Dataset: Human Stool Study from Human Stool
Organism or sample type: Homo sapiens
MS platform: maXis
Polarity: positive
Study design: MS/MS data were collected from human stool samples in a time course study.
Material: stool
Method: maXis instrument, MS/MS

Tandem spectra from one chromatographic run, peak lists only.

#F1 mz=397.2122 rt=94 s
(272.1290,100.0)
(273.1329,46.1)
(212.1073,21.9)
(271.1216,19.5)
(155.0409,16.1)
(199.0954,13.8)
(262.1353,13.4)
(112.0772,12.5)
(142.9602,12.3)
(127.1190,11.1)
(187.8846,11.1)
(170.9972,9.8)
(295.1830,9.8)
(191.1272,9.7)

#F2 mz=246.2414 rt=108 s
(246.2433,100.0)
(228.2287,21.7)
(106.0871,14.0)
(122.9890,11.8)
(189.0470,11.5)
(185.0426,11.2)
(98.0137,11.1)
(219.9930,11.1)
(120.0768,10.2)
(130.9997,9.7)
(114.9552,9.5)
(124.0865,9.4)
(148.0890,9.2)
(150.0815,8.8)

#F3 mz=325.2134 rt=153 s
(325.2121,100.0)
(215.8871,29.9)
(323.1855,25.8)
(282.3157,17.9)
(216.8824,14.3)
(97.0987,13.3)
(192.0953,11.2)
(268.2689,10.9)
(139.1169,10.7)
(173.0146,10.7)
(163.1462,10.4)
(243.8885,10.1)
(309.2001,10.1)
(208.0250,10.0)

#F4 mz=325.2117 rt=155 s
(325.2116,100.0)
(149.0234,53.0)
(150.0261,18.9)
(215.8835,16.9)
(196.9744,15.5)
(216.8814,15.2)
(189.0028,14.3)
(210.8806,14.2)
(115.9618,13.4)
(235.8961,13.4)
(206.9683,12.4)
(222.8705,11.4)
(217.8925,11.1)
(235.0234,11.1)

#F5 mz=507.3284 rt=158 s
(507.3283,100.0)
(301.1389,8.1)
(343.6723,8.1)
(209.1186,5.7)
(173.0720,5.6)
(141.0837,5.2)
(230.0735,5.2)
(327.2300,5.1)
(156.0719,5.0)
(371.1694,5.0)
(243.2736,4.9)
(470.2567,4.9)
(204.0050,4.8)
(499.1052,4.8)

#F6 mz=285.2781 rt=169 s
(283.2033,100.0)
(107.0854,77.2)
(131.0857,75.3)
(213.1591,64.4)
(215.1474,62.9)
(145.0957,58.9)
(108.0853,56.4)
(91.0571,55.9)
(171.1143,54.0)
(95.0876,53.5)
(115.0531,53.0)
(118.9638,53.0)
(173.0979,52.5)
(159.0836,50.5)

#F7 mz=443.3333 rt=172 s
(443.3294,100.0)
(236.8523,13.7)
(406.2254,12.6)
(165.0870,11.6)
(184.9855,11.4)
(403.3141,11.1)
(205.0340,10.9)
(172.9911,10.6)
(394.4001,10.6)
(183.1355,10.5)
(441.2677,10.3)
(373.9610,10.1)
(149.0918,10.0)
(328.2292,10.0)

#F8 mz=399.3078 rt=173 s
(399.3064,100.0)
(115.9652,8.3)
(340.7122,8.3)
(169.0114,8.0)
(379.3158,8.0)
(142.9368,7.8)
(146.0661,7.8)
(137.1381,7.6)
(107.0875,7.5)
(369.1906,7.5)
(275.1921,7.1)
(220.7597,6.6)
(131.0640,6.5)
(172.9857,6.5)

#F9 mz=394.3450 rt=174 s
(394.3439,100.0)
(134.0958,38.6)
(323.2516,20.7)
(133.1039,13.2)
(171.0304,10.6)
(379.3256,7.9)
(186.9778,7.8)
(164.9990,7.7)
(159.1160,7.6)
(187.0060,7.6)
(199.0287,7.3)
(252.1391,7.1)
(116.9690,7.0)
(156.9785,7.0)

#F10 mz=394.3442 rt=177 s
(394.3450,100.0)
(134.0943,20.8)
(115.9628,10.8)
(174.9925,9.5)
(266.0984,9.1)
(189.0029,8.6)
(314.1586,8.4)
(324.2674,8.3)
(149.0289,7.7)
(207.0313,7.6)
(201.0279,7.4)
(283.2400,7.4)
(135.0951,7.3)
(155.9602,7.2)

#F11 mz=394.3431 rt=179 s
(394.3469,100.0)
(134.0966,33.7)
(171.0252,20.4)
(125.0184,16.7)
(158.9906,16.5)
(184.8151,15.7)
(161.9746,15.1)
(175.9983,15.1)
(146.0180,14.3)
(351.2284,14.3)
(98.9722,14.1)
(184.0754,14.1)
(187.0116,14.1)
(154.9983,13.9)

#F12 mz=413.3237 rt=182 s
(413.3224,100.0)
(411.4772,18.8)
(93.0694,16.9)
(120.0854,16.5)
(410.4738,15.1)
(172.1295,14.9)
(242.2766,14.7)
(243.1623,14.7)
(368.3155,14.7)
(152.1437,13.7)
(215.2484,13.7)
(395.3149,13.5)
(196.9385,13.1)
(272.1869,13.1)

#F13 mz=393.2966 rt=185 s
(149.0247,100.0)
(167.0319,30.4)
(173.0141,25.9)
(174.9897,24.8)
(189.0054,22.8)
(170.9877,22.6)
(184.9901,21.6)
(331.1805,21.3)
(157.0145,16.6)
(106.0779,13.6)
(111.9234,13.5)
(183.0764,13.5)
(196.0801,13.3)
(323.1890,12.7)

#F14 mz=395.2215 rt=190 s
(189.0055,100.0)
(170.9928,85.7)
(158.9925,84.4)
(184.9850,80.7)
(174.9889,70.8)
(173.0095,67.8)
(313.1655,50.6)
(199.0232,49.2)
(145.0151,49.0)
(185.0091,48.3)
(177.0029,47.2)
(199.0020,43.4)
(130.9990,35.8)
(156.9822,31.7)

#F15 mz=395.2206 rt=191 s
(174.9893,100.0)
(173.0080,65.7)
(170.9946,65.3)
(189.0049,64.9)
(185.0108,53.8)
(199.0248,53.8)
(176.9839,50.5)
(313.1660,50.4)
(158.9939,50.0)
(145.0136,47.8)
(198.9992,42.9)
(177.0030,38.4)
(184.9823,34.9)
(154.9954,33.0)

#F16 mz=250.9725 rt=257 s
(115.9596,100.0)
(133.9699,33.1)
(113.9632,19.8)
(160.9143,14.6)
(203.9385,12.1)
(188.9666,12.0)
(206.9746,10.0)
(176.9114,8.1)
(185.9219,8.1)
(102.0493,8.0)
(200.9245,7.8)
(209.9593,7.8)
(210.9686,7.8)
(83.9232,7.7)

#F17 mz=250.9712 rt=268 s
(115.9595,100.0)
(133.9710,27.0)
(117.9559,18.3)
(116.9595,11.4)
(203.9438,9.9)
(198.9380,9.0)
(119.0855,8.7)
(169.9354,8.6)
(113.9626,8.4)
(206.9194,8.3)
(114.9619,7.8)
(208.9492,7.6)
(209.9532,7.5)
(134.1012,7.3)

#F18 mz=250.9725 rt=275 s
(115.9598,100.0)
(133.9690,27.1)
(113.9629,17.6)
(97.9939,13.7)
(116.9634,10.5)
(198.0222,8.6)
(82.9807,8.1)
(206.9161,8.1)
(127.0604,7.9)
(110.9812,7.7)
(185.9290,7.5)
(151.9839,7.4)
(46.9781,7.1)
(203.9520,7.1)

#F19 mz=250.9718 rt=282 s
(115.9600,100.0)
(133.9697,26.6)
(152.9461,11.3)
(113.9614,10.5)
(116.9616,10.4)
(167.9170,10.1)
(168.8673,7.4)
(225.9233,7.2)
(97.9549,7.1)
(114.9576,7.0)
(167.9516,7.0)
(220.9702,7.0)
(210.9428,6.8)
(203.0075,6.6)

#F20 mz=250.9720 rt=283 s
(115.9595,100.0)
(133.9695,25.5)
(113.9671,21.6)
(224.9314,16.5)
(116.9598,15.0)
(162.9963,10.4)
(151.9405,10.0)
(115.9998,9.6)
(230.9312,9.6)
(236.9019,9.4)
(166.9278,9.3)
(207.1234,9.3)
(97.9910,9.0)
(173.1300,9.0)

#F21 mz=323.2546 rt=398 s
(149.0205,100.0)
(187.1440,74.9)
(121.1023,68.1)
(177.1635,55.2)
(149.1302,50.9)
(269.2220,48.5)
(197.8713,47.9)
(147.1182,45.4)
(137.0615,44.8)
(261.2348,42.3)
(270.2254,41.7)
(261.8940,41.1)
(306.1530,41.1)
(153.0203,39.9)

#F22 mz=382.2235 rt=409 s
(214.2534,100.0)
(339.1911,90.9)
(341.2020,78.8)
(211.2311,57.5)
(229.0407,57.5)
(199.0221,53.8)
(127.0784,53.0)
(289.2033,50.0)
(96.0868,47.7)
(118.0725,47.0)
(129.0444,46.2)
(172.0277,45.5)
(176.9878,45.5)
(179.0432,45.5)

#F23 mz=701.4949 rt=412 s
(373.2336,100.0)
(327.2270,72.9)
(374.2355,28.0)
(328.2293,23.2)
(373.3070,18.3)
(351.2567,12.4)
(374.3015,11.3)
(371.1609,11.2)
(291.2256,11.0)
(373.1675,11.0)
(306.0278,10.7)
(253.8817,10.4)
(184.8911,9.9)
(340.8558,9.8)

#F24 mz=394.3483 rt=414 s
(394.3434,100.0)
(134.0981,19.5)
(264.2699,15.3)
(379.3069,13.3)
(173.0062,12.6)
(349.2348,11.8)
(233.1929,10.4)
(350.2411,9.9)
(149.0241,9.6)
(200.2355,8.9)
(129.0196,8.7)
(165.0862,8.5)
(116.9865,8.1)
(212.0959,8.1)

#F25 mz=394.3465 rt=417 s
(394.3454,100.0)
(134.0959,20.3)
(158.9938,17.9)
(189.0090,15.4)
(174.9890,13.7)
(379.3361,12.8)
(392.3280,12.1)
(307.1631,11.6)
(199.0271,10.6)
(175.9822,9.2)
(145.1025,9.1)
(116.9738,9.0)
(324.1879,8.8)
(271.1281,8.6)

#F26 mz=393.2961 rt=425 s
(149.0231,100.0)
(199.0233,25.2)
(174.9882,18.5)
(198.9985,17.4)
(162.9859,15.3)
(170.9947,13.4)
(140.9861,13.0)
(331.1856,13.0)
(184.9815,12.7)
(313.1571,11.9)
(167.0458,11.8)
(173.0061,11.6)
(131.0036,10.6)
(151.0474,10.5)

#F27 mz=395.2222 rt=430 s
(174.9914,100.0)
(189.0053,89.6)
(173.0098,87.7)
(170.9937,69.9)
(158.9933,69.5)
(184.9840,63.2)
(199.0242,57.8)
(185.0088,47.3)
(177.0063,43.6)
(156.9805,43.0)
(172.9933,42.3)
(313.1664,40.8)
(160.9904,38.5)
(181.0526,37.6)

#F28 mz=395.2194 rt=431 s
(189.0048,100.0)
(170.9945,78.1)
(174.9894,72.3)
(313.1635,69.0)
(145.0182,64.4)
(331.1766,63.3)
(158.9941,56.5)
(173.0098,50.5)
(156.9780,48.8)
(184.9854,39.1)
(185.0060,39.0)
(199.0253,36.7)
(198.9993,35.6)
(191.0002,35.4)

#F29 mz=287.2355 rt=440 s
(192.8739,100.0)
(210.8844,72.1)
(230.8869,63.0)
(194.8728,51.5)
(212.8783,48.8)
(238.8802,45.6)
(228.8907,43.2)
(220.8705,42.9)
(215.8917,41.8)
(240.8708,40.2)
(222.8647,37.5)
(115.9666,35.4)
(203.8598,34.1)
(199.1449,33.5)

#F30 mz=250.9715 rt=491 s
(115.9595,100.0)
(168.9241,27.2)
(113.9636,25.2)
(133.9692,17.0)
(152.9527,15.6)
(118.9881,11.9)
(216.9230,11.7)
(154.9925,11.3)
(202.0230,11.1)
(117.9951,10.8)
(192.9332,10.8)
(156.9945,10.1)
(194.9494,10.1)
(136.9058,10.0)
